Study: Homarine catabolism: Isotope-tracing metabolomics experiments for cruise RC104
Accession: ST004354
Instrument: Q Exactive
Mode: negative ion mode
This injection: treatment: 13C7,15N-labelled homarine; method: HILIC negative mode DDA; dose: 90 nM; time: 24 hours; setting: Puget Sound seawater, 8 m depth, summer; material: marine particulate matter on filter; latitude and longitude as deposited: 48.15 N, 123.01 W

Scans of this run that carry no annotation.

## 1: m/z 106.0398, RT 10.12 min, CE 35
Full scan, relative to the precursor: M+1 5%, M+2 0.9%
m/z 106.0399[1000] | 65.0133[163] | 64.0181[110] | 59.9953[26] | 79.0289[9] | 98.0972[6] | 84.9644[6]

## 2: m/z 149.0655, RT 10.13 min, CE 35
m/z 106.0400[1000] | 59.0126[970] | 69.9599[711] | 73.0449[687] | 51.9779[640] | 69.9678[580] | 73.0167[543]

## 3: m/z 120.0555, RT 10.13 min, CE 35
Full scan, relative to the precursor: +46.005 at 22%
m/z 120.0556[1000] | 61.9871[889] | 65.0133[54] | 79.0290[40] | 65.9974[29]

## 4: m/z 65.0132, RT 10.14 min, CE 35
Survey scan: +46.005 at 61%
m/z 65.0133[1000] | 64.0055[20] | 64.9692[13] | 63.9612[8]

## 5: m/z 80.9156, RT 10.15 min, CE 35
m/z 80.9156[1000] | 80.9639[8] | 81.0444[6]

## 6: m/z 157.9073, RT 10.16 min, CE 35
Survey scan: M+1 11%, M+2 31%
m/z 61.9871[1000] | 157.9074[682] | 92.0493[139] | 78.9176[59]

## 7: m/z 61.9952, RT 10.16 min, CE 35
m/z 61.9872[1000] | 61.9951[179]

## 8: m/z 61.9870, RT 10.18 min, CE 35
m/z 61.9872[1000] | 61.9952[165]

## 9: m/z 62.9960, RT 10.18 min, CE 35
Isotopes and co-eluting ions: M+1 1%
m/z 62.9962[1000]

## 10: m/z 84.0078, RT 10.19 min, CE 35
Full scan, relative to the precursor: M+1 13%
m/z 67.2841[1000] | 71.4600[954] | 67.1637[849] | 73.1247[827] | 62.9802[813] | 57.2887[785] | 76.3431[784] | 82.1223[775] | 54.4308[743] | 62.2738[736]

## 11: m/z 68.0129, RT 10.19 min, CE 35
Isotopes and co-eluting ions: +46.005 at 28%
m/z 68.0130[1000] | 50.0024[368] | 65.9974[45] | 61.9962[13] | 51.6039[11] | 65.2195[11]

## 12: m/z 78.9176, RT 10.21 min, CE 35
m/z 78.9176[1000]

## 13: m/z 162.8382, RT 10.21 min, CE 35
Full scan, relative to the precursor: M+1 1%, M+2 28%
m/z 162.8383[1000] | 80.9157[17] | 121.0509[13] | 82.0397[6] | 136.0505[6]

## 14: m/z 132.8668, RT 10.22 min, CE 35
m/z 132.8669[1000] | 93.0001[12] | 106.0399[8] | 91.0290[7] | 65.0133[6]

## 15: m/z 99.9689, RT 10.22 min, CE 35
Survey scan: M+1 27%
m/z 58.0286[1000] | 90.9713[183] | 72.9259[179]

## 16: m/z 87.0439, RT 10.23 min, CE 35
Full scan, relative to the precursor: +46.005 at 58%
m/z 87.0439[1000] | 70.2232[79] | 66.9798[77] | 70.7570[74] | 75.5197[73] | 74.7866[65] | 53.2955[65] | 65.1596[64] | 82.7986[63] | 52.5513[59]

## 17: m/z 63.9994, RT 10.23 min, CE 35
m/z 63.9995[1000] | 50.0597[38]

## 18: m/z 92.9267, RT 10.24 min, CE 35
m/z 92.9268[1000] | 65.0133[39] | 73.0103[24] | 65.9973[14] | 74.9894[10] | 59.9306[10] | 62.9741[9]

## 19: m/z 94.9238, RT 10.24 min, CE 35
m/z 76.9688[1000] | 94.9239[106]

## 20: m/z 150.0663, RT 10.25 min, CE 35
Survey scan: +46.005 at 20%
m/z 92.9269[1000] | 67.0290[260] | 150.0666[234] | 108.0556[213] | 109.0397[180] | 81.0446[124] | 91.0290[91] | 123.0188[86] | 122.8931[77] | 82.0286[63]

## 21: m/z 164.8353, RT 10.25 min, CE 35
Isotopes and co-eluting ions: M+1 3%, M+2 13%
m/z 164.8356[1000] | 121.0284[33] | 82.0398[22] | 147.0797[21] | 149.0086[16]

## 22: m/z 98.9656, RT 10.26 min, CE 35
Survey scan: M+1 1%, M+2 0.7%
m/z 60.9919[1000] | 62.9675[957] | 59.9752[740]

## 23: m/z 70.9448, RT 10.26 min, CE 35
m/z 70.9449[1000] | 67.1824[92] | 67.1768[83]

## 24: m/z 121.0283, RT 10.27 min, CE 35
m/z 121.0284[1000] | 61.9871[414] | 65.9973[406] | 93.0335[399] | 94.9919[199] | 94.0399[176] | 73.0396[171] | 65.0133[149]

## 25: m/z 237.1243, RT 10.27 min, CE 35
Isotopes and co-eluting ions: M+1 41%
m/z 237.1243[1000] | 193.1340[74] | 94.9237[53] | 210.0783[39] | 183.0671[23] | 72.9877[18] | 159.1006[17]

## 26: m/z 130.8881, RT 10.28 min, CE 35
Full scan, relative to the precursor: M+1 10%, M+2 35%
m/z 130.8882[1000] | 89.0133[27] | 65.0133[20] | 87.0439[13]

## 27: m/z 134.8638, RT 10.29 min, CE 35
m/z 134.8643[1000] | 75.0076[9] | 99.9247[6]

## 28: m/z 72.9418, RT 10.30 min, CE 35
m/z 72.9419[1000] | 63.1653[77] | 61.8953[73] | 66.0375[72] | 62.8161[71] | 61.9441[67]

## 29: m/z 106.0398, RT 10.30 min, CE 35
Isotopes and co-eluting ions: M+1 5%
m/z 106.0399[1000] | 65.0133[178] | 64.0181[99] | 59.9953[14] | 79.0290[8] | 80.9011[7]

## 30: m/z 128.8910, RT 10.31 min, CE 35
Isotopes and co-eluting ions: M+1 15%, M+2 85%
m/z 128.8911[1000] | 129.0911[12]

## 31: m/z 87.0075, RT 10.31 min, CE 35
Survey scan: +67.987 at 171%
m/z 87.0075[1000] | 60.0313[377] | 69.9553[353] | 53.9079[316]

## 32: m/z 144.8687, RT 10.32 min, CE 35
m/z 144.8687[1000] | 118.0400[72] | 101.0596[15] | 83.0490[10] | 70.0693[7] | 72.9421[7] | 79.9257[6] | 73.0712[6] | 74.9388[6] | 70.0752[6]

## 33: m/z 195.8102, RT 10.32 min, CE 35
m/z 160.8413[1000] | 195.8105[491]

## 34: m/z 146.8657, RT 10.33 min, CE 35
m/z 146.8659[1000] | 105.0448[13] | 119.0240[8] | 138.8345[6] | 82.0398[6] | 104.0008[6] | 73.0773[6] | 74.0833[6] | 61.9872[6] | 106.0401[5]

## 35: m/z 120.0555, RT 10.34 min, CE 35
m/z 120.0558[1000] | 61.9872[457] | 65.9913[37] | 79.9601[37]

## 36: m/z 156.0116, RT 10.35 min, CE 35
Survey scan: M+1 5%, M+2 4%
m/z 61.9872[1000] | 92.0494[169] | 131.0354[30]

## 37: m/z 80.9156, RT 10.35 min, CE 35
m/z 80.9156[1000] | 80.9640[21] | 81.0446[14]

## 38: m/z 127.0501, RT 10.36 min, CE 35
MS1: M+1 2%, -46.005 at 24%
m/z 127.0503[1000] | 81.0446[128] | 73.1927[20] | 73.2735[17] | 64.8732[16] | 57.8121[15] | 76.4915[15] | 90.5734[15] | 73.6173[14] | 73.1347[14]

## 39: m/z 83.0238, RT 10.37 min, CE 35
m/z 83.0239[1000] | 66.9580[8]

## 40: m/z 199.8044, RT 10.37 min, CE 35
m/z 162.8383[1000] | 199.8045[938] | 164.8353[911]

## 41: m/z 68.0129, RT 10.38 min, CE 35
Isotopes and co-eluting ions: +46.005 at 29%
m/z 68.0130[1000] | 50.0024[350] | 65.9973[38] | 61.8118[22] | 64.3198[17] | 58.8544[16] | 54.0740[15] | 62.9952[15] | 63.7514[13]

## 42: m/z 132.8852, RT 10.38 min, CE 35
m/z 132.8854[1000] | 65.0134[41] | 93.0002[35] | 91.0289[30] | 106.0401[24]

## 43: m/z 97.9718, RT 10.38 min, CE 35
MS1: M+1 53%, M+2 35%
m/z 97.9706[1000] | 70.0286[358] | 61.9871[274]

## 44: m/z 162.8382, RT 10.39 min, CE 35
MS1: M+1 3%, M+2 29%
m/z 162.8383[1000] | 121.0508[15]

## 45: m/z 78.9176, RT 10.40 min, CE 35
m/z 78.9176[1000]

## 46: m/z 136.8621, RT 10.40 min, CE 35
m/z 136.8618[1000] | 78.9176[126] | 93.0333[14] | 65.9973[6] | 67.0751[5] | 70.0094[5]

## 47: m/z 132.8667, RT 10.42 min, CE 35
m/z 132.8669[1000] | 65.0133[13] | 93.0001[10] | 91.0288[10] | 106.0398[9]

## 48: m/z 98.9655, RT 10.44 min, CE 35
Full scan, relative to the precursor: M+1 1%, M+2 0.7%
m/z 52.9004[1000] | 62.9473[965] | 65.0755[951] | 60.9919[925] | 55.9930[863]

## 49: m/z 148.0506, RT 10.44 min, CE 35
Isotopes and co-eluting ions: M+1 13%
m/z 148.0512[1000] | 146.0966[522] | 65.0133[495] | 106.0399[402] | 121.0393[259] | 62.9240[258] | 92.0493[244] | 54.9342[202] | 90.0684[201]

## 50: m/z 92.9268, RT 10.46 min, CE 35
m/z 92.9268[1000] | 65.0133[39] | 65.9974[24]

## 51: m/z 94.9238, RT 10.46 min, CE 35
m/z 76.9688[1000] | 94.9239[133]

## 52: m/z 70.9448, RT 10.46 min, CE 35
m/z 70.9449[1000] | 62.9643[48] | 62.9663[46]

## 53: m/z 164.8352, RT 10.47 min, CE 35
m/z 164.8355[1000] | 121.0285[71] | 82.0399[23] | 147.0797[15] | 75.0076[13] | 149.0085[10]

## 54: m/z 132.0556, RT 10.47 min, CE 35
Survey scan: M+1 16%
m/z 91.0290[1000] | 132.0558[821] | 67.0290[626] | 105.0447[331] | 81.0446[202] | 65.0132[144] | 64.0182[80] | 90.0169[63] | 67.0548[59] | 106.0397[55]

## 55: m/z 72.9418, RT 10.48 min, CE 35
m/z 72.9419[1000] | 64.9817[47] | 65.0020[40]

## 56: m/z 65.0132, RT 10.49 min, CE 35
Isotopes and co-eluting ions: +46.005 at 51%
m/z 65.0133[1000] | 64.0055[29] | 64.9691[13] | 63.9612[9]

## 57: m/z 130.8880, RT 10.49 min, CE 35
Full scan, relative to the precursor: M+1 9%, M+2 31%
m/z 130.8882[1000] | 87.0440[29] | 89.0133[27] | 65.0134[17] | 90.0085[6]

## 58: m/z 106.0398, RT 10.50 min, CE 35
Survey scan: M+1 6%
m/z 106.0399[1000] | 65.0133[164] | 64.0180[104] | 79.0290[12] | 59.9953[12]

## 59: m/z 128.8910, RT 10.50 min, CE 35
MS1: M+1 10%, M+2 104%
m/z 128.8911[1000] | 85.0282[6]

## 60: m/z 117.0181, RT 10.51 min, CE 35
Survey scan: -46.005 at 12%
m/z 73.0283[1000] | 117.0183[183] | 99.0076[94] | 90.0085[72]

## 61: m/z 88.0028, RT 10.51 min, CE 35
m/z 88.0029[1000] | 65.9842[112] | 55.0185[104]

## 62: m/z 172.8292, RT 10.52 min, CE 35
m/z 172.8299[1000] | 154.9465[429] | 111.0804[159] | 132.0557[110] | 136.8619[93] | 129.0910[70] | 91.0288[66] | 131.0816[66] | 65.0133[50] | 111.0442[42]

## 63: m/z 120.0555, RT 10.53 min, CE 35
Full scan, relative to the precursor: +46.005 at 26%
m/z 120.0556[1000] | 61.9872[354] | 79.9560[55] | 79.0289[52] | 70.0661[49] | 65.0135[48] | 65.9890[47] | 70.0518[42]

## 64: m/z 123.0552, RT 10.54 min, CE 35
m/z 123.0551[1000] | 81.0446[768] | 82.0285[455] | 95.0127[311] | 82.0400[274] | 60.9920[205] | 58.0287[168] | 67.0973[152]

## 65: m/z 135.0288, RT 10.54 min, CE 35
m/z 75.0076[1000] | 135.0289[468] | 89.0232[112] | 72.9919[82] | 59.0127[76] | 71.0126[33]

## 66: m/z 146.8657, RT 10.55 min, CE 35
m/z 146.8658[1000] | 105.0446[8] | 119.0237[7] | 106.0399[7] | 61.9870[7] | 137.9531[6] | 87.0075[6] | 82.0398[5] | 143.1516[5]

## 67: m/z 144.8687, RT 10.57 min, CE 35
m/z 144.8687[1000] | 118.0400[71] | 101.0597[33] | 72.9418[16] | 83.0491[12] | 103.0500[6] | 99.1072[6] | 74.9389[6]

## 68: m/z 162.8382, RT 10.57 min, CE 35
m/z 162.8383[1000] | 121.0509[17] | 119.0491[7] | 82.0398[6]

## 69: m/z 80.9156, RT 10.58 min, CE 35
m/z 80.9156[1000] | 65.0134[8]

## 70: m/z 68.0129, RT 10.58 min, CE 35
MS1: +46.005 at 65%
m/z 68.0130[1000] | 50.0025[337] | 50.8287[29]

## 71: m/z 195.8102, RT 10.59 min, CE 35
m/z 160.8413[1000] | 195.8105[493] | 70.9449[36]

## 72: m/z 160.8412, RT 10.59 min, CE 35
m/z 160.8413[1000] | 80.9157[8]

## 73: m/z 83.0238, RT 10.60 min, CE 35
m/z 83.0239[1000] | 70.0957[8]

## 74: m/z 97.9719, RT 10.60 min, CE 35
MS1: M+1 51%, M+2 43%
m/z 97.9706[1000] | 70.0287[534] | 73.0373[493] | 73.0640[473] | 69.8929[405] | 55.9425[344]

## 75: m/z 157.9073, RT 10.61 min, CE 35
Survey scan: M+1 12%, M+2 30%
m/z 61.9872[1000] | 157.9075[723] | 92.0494[112] | 114.0231[53]

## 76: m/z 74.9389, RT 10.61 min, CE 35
m/z 74.9390[1000] | 72.9919[627] | 59.9661[378] | 70.1229[235]

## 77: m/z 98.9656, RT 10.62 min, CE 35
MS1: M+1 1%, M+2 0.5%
m/z 65.5584[1000] | 76.4081[996] | 72.0789[990] | 71.2139[972] | 74.2977[912] | 77.6279[881] | 79.9406[869] | 61.7235[859] | 60.7005[854] | 94.7106[844]

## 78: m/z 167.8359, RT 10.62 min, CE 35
m/z 132.8668[1000] | 167.8359[150] | 80.9639[31]

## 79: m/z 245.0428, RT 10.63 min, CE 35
m/z 245.0430[1000] | 152.9949[933] | 78.9578[623] | 171.0056[405] | 96.9684[46]

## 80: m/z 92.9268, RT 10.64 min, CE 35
m/z 92.9268[1000] | 65.0134[36] | 73.0103[15] | 70.8844[11] | 73.0071[11] | 56.0335[9]

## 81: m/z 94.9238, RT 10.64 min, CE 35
m/z 76.9688[1000] | 94.9239[154]

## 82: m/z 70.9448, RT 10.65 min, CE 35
m/z 70.9449[1000] | 65.6589[45] | 58.4125[45] | 53.2932[44] | 61.6148[43]

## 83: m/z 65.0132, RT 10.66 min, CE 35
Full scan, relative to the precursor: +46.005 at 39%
m/z 65.0133[1000] | 58.5317[10]

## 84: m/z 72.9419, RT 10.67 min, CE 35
m/z 72.9419[1000] | 70.0505[52] | 64.4484[46] | 50.6068[45] | 58.3815[42]

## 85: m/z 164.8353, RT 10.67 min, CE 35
m/z 164.8355[1000] | 121.0284[85] | 75.0077[14] | 82.0399[14] | 149.0087[13] | 147.0666[12] | 147.0603[12] | 120.0838[6] | 121.0810[6]

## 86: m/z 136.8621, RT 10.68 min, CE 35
m/z 136.8618[1000] | 93.0333[13] | 78.9176[11]

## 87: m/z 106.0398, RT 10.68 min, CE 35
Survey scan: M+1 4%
m/z 106.0400[1000] | 65.0134[142] | 64.0181[103] | 59.9954[14] | 58.9363[7] | 79.0292[7] | 86.0099[7] | 62.9445[6]

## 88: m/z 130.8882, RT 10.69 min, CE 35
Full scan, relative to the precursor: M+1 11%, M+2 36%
m/z 130.8882[1000] | 87.0440[28] | 89.0132[27] | 65.0133[13]

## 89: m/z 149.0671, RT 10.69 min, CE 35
m/z 149.0673[1000] | 59.0127[677] | 106.0400[176] | 101.0234[176] | 92.0288[154] | 79.8834[136] | 124.0488[120] | 81.9157[120] | 56.8976[117]

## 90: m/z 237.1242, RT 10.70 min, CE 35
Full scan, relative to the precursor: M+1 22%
m/z 237.1243[1000] | 193.1339[49] | 175.7977[23] | 221.0932[23] | 129.8310[21] | 70.0680[21] | 183.8666[20] | 210.0780[20]

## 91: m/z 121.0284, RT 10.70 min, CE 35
m/z 121.0285[1000] | 76.0384[494] | 65.9975[273] | 94.0287[202] | 93.0335[167] | 65.0132[160] | 95.0416[130]

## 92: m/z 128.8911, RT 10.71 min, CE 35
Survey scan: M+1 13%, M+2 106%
m/z 128.8911[1000] | 85.0283[27]

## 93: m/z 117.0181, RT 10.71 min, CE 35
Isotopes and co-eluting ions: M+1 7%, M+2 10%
m/z 73.0283[1000] | 117.0182[197] | 99.0075[89] | 90.0086[54]

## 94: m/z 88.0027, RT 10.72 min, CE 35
m/z 88.0028[1000] | 60.0078[130] | 71.9974[91] | 70.0058[85] | 73.0931[83] | 76.9650[81]

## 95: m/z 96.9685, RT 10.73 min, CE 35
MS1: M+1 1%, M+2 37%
m/z 78.9656[1000] | 66.0259[774] | 75.0718[741] | 69.0835[740] | 80.8966[677] | 52.9390[668]

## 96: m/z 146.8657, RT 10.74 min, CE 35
m/z 146.8658[1000] | 105.0446[9]

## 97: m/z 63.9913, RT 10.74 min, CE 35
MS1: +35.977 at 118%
m/z 63.9914[1000] | 63.9613[10]

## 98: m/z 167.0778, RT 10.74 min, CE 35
m/z 149.0672[1000] | 80.9640[813] | 122.0844[809] | 132.8669[547] | 167.0779[274] | 79.9562[44]

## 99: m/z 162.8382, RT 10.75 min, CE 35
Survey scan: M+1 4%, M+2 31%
m/z 162.8383[1000] | 121.0509[14] | 119.0491[10]

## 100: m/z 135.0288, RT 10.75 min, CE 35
m/z 75.0076[1000] | 135.0289[537] | 89.0232[112] | 72.9919[91] | 59.0126[66] | 71.0126[41] | 99.9245[40] | 117.0183[33]

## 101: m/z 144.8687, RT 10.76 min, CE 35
m/z 144.8688[1000] | 118.0400[33] | 101.0597[29] | 83.0490[16] | 103.0502[9] | 114.0186[6] | 72.9420[6]

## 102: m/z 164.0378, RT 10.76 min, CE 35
m/z 148.0639[1000] | 121.0811[701] | 80.9640[699] | 148.0703[610] | 122.0845[546] | 149.0673[537] | 121.0874[498] | 79.9562[457] | 102.0550[47] | 122.0319[31]

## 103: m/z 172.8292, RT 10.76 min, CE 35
m/z 172.8300[1000] | 154.9466[317] | 111.0805[210] | 136.8620[116] | 111.0441[49] | 129.0547[46] | 132.0558[42] | 65.0134[34] | 138.8591[34] | 91.0291[33]

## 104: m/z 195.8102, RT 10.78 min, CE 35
m/z 160.8413[1000] | 195.8104[491]

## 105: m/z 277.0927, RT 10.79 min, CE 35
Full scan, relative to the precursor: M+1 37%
m/z 259.0824[1000] | 113.0597[790] | 277.0928[529] | 183.0291[327] | 157.0499[310] | 95.0491[210] | 139.0390[197] | 258.9210[136] | 83.0490[127] | 73.0283[127]

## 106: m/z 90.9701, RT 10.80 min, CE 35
m/z 90.9701[1000] | 74.9896[182] | 50.0024[122] | 64.0181[40] | 75.9612[36] | 59.9660[35] | 67.0606[19] | 73.0535[19] | 79.8899[19] | 70.0028[18]

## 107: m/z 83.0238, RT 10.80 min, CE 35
m/z 83.0239[1000] | 69.9927[8] | 68.0005[7]

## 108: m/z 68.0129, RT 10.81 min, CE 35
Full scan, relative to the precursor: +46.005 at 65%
m/z 68.0130[1000] | 50.0024[314] | 65.2608[27] | 59.2138[26] | 52.9262[26] | 65.6337[25] | 54.8597[23]

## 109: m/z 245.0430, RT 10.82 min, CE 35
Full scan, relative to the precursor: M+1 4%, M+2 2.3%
m/z 245.0431[1000] | 152.9950[837] | 78.9579[549] | 171.0057[371] | 96.9684[45]

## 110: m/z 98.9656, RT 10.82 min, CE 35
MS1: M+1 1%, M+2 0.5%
m/z 61.9455[1000] | 58.9462[898] | 55.0506[876]

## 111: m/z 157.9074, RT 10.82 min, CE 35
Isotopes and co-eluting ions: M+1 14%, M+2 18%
m/z 61.9872[1000] | 157.9074[697] | 92.0494[76] | 114.0231[49]

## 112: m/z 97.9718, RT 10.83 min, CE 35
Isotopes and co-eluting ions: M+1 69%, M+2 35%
m/z 97.9707[1000] | 61.9872[751] | 70.0286[406] | 70.0449[304] | 87.0833[299] | 63.9004[279]

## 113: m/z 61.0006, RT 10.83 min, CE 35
m/z 60.9919[1000]

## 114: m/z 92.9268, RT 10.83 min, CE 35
m/z 92.9268[1000] | 65.0133[54] | 73.0072[29] | 73.0101[21] | 74.0454[14] | 76.0019[11] | 74.0478[10] | 71.0380[10] | 58.0476[9]

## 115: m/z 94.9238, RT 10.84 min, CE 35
m/z 76.9688[1000] | 94.9239[146]

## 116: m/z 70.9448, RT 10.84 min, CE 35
m/z 70.9449[1000] | 52.8291[53] | 53.2623[49] | 64.6220[48] | 67.3498[47] | 51.0695[46] | 68.0839[46] | 52.1066[46] | 61.1670[44]

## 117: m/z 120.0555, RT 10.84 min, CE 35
m/z 120.0556[1000] | 61.9872[596] | 79.0290[63] | 65.0133[53] | 70.0435[52] | 79.9560[41] | 70.0984[40] | 63.0215[34] | 73.1081[33]

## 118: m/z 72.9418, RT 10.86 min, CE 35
m/z 72.9419[1000] | 68.1870[52] | 50.6888[50] | 62.9330[47] | 60.3020[47]
